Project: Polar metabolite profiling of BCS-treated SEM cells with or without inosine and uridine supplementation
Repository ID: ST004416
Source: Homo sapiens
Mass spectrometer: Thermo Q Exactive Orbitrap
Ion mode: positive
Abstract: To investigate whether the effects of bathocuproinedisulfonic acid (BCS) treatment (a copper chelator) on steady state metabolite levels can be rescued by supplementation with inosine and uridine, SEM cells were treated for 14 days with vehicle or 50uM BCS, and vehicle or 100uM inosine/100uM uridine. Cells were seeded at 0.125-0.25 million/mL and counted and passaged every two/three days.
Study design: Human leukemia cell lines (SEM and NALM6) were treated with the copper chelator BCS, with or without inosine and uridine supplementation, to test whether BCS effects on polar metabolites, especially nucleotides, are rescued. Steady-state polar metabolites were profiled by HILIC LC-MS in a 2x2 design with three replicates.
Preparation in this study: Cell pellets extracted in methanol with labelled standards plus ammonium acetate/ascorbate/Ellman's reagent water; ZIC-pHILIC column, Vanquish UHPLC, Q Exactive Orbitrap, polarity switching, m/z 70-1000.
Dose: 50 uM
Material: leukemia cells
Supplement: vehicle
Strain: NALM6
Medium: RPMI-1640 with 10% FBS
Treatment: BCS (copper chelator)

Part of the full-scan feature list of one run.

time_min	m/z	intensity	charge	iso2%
10.39	231.097	3.1e5	-	-
10.39	375.075	2.7e5	-	-
10.39	319.077	2.6e5	-	-
10.39	383.081	2.1e5	-	-
10.39	157.061	2.1e5	-	-
10.39	70.029	1.1e5	-	-
10.39	200.067	1.0e5	-	-
10.39	812.611	7.7e4	-	-
10.39	310.310	7.0e4	-	-
10.41	74.024	5.7e5	-	-
10.41	261.037	1.6e5	-	-
10.41	184.082	9.4e4	-	-
10.41	308.098	8.6e4	-	-
10.41	81.045	8.4e4	-	-
10.41	135.042	7.7e4	-	-
10.41	506.257	7.6e4	-	-
10.41	203.062	7.1e4	-	-
10.41	118.065	7.1e4	-	-
10.43	156.026	3.1e5	-	-
10.43	333.058	1.1e5	-	-
10.43	230.077	9.6e4	-	-
10.43	269.211	7.2e4	-	-
10.43	142.086	7.0e4	-	-
10.43	362.142	6.9e4	-	-
10.45	213.098	8.5e5	-	-
10.45	391.043	4.3e5	-	-
10.45	215.006	3.9e5	-	-
10.45	127.039	1.7e5	-	-
10.45	134.051	1.5e5	-	-
10.45	225.016	1.5e5	-	-
10.45	247.056	1.0e5	-	-
10.45	240.059	1.0e5	-	-
10.45	216.196	9.7e4	-	-
10.45	183.102	8.8e4	-	-
10.45	160.097	8.1e4	-	-
10.45	100.039	7.8e4	-	-
10.45	200.184	7.4e4	-	-
10.45	129.018	6.6e4	-	-
10.47	457.303	3.5e5	-	-
10.47	387.033	2.2e5	-	-
